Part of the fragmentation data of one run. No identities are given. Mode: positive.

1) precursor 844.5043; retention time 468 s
86.0972 (21), 91.9298 (7), 125.0004 (10), 184.0739 (100), 185.0774 (3), 844.5040 (12)

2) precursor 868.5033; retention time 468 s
86.0972 (19), 91.9320 (12), 125.0004 (12), 184.0739 (100), 832.5213 (5), 868.4966 (8)

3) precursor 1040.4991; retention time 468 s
86.0973 (25), 125.0005 (14), 184.0739 (100), 185.0775 (6), 198.0899 (4), 1004.5113 (3), 1040.4923 (17)

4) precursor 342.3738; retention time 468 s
58.0661 (18), 59.0612 (3), 301.1418 (100), 302.1455 (23), 342.3736 (35)

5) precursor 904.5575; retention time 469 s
86.0972 (19), 125.0003 (10), 184.0738 (100), 185.0775 (5)

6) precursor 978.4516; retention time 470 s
86.0972 (23), 91.9287 (3), 125.0003 (10), 184.0739 (100), 185.0774 (6), 978.4526 (13)

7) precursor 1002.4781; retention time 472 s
71.0738 (3), 86.0972 (29), 91.9321 (4), 125.0005 (13), 184.0738 (100), 185.0775 (5), 1002.4751 (23)

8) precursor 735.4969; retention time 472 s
59.0613 (100), 91.9310 (14), 184.0738 (14)

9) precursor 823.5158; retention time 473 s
59.0613 (100), 76.9618 (3), 86.0969 (4), 91.9300 (5), 137.0375 (3), 139.8631 (3), 184.0739 (35), 185.0770 (4), 299.7279 (3), 823.5114 (16)

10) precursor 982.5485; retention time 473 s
86.0972 (22), 125.0003 (15), 184.0739 (100), 185.0776 (4), 982.5530 (15)

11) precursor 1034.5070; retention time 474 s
86.0972 (27), 91.9291 (5), 104.1078 (3), 125.0004 (15), 184.0739 (100), 185.0775 (7), 1034.5107 (23)

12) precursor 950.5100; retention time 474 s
86.0972 (24), 125.0003 (11), 184.0738 (100), 185.0773 (4), 950.5079 (17)

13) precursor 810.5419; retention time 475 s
59.0613 (3), 60.0817 (3), 86.0972 (17), 91.9329 (7), 125.0004 (12), 184.0738 (100), 185.0768 (4), 810.5400 (9)

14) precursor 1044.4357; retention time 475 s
86.0972 (29), 91.9292 (6), 98.9850 (3), 125.0003 (16), 184.0739 (100), 185.0766 (8), 198.0889 (4), 1008.4703 (3), 1044.4501 (24)

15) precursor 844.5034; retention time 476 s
60.0816 (4), 86.0972 (19), 91.9295 (5), 125.0003 (11), 184.0739 (100), 185.0776 (3), 844.5034 (13)

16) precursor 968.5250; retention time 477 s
86.0973 (21), 125.0003 (11), 184.0739 (100), 185.0776 (5), 968.5270 (13)

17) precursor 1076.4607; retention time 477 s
86.0972 (24), 91.9312 (4), 125.0002 (15), 184.0738 (100), 185.0774 (5), 1040.4843 (4)

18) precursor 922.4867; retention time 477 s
86.0971 (21), 125.0004 (11), 184.0738 (100), 185.0770 (7), 922.4753 (9)

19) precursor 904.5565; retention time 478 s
86.0972 (18), 125.0003 (11), 184.0739 (100), 185.0776 (4), 904.5662 (12)

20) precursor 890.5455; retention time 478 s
86.0972 (21), 91.9332 (3), 125.0003 (9), 184.0739 (100), 185.0772 (3), 890.5419 (13)

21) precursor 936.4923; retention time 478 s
86.0973 (23), 125.0004 (11), 184.0739 (100), 185.0772 (5), 877.5419 (3), 878.5295 (8), 936.4985 (13)

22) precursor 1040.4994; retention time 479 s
86.0972 (26), 125.0003 (16), 184.0738 (100), 185.0776 (5), 198.0888 (3), 1040.4875 (16)

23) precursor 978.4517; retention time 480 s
86.0973 (24), 125.0004 (12), 184.0739 (100), 185.0779 (7), 978.4459 (14)

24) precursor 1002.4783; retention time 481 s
86.0973 (29), 104.1077 (4), 125.0003 (12), 184.0739 (100), 185.0768 (5), 1002.4764 (26)

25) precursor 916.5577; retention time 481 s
86.0972 (22), 91.9294 (7), 125.0001 (14), 184.0738 (100), 185.0775 (4), 848.5526 (5), 880.5752 (4)

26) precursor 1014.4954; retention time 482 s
86.0973 (29), 91.9322 (9), 125.0004 (16), 184.0739 (100), 185.0773 (5), 1014.5002 (18)

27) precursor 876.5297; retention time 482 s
86.0972 (24), 125.0003 (14), 184.0737 (100), 185.0774 (3), 876.5298 (8)

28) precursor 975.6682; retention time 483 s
86.0972 (22), 125.0002 (13), 184.0738 (100), 185.0768 (4)

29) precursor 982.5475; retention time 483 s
86.0972 (22), 125.0003 (13), 184.0739 (100), 185.0772 (4), 982.5561 (13)

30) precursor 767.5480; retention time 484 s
86.0973 (14), 91.9304 (4), 116.1442 (4), 125.0003 (10), 184.0739 (100), 767.5455 (3)

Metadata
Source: Homo sapiens
Instrument: Q-Exactive
Preparation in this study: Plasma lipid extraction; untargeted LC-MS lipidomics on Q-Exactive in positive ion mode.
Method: positive mode LC-MS, Q-Exactive
Material: plasma
Clinical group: early-stage lung cancer
Title: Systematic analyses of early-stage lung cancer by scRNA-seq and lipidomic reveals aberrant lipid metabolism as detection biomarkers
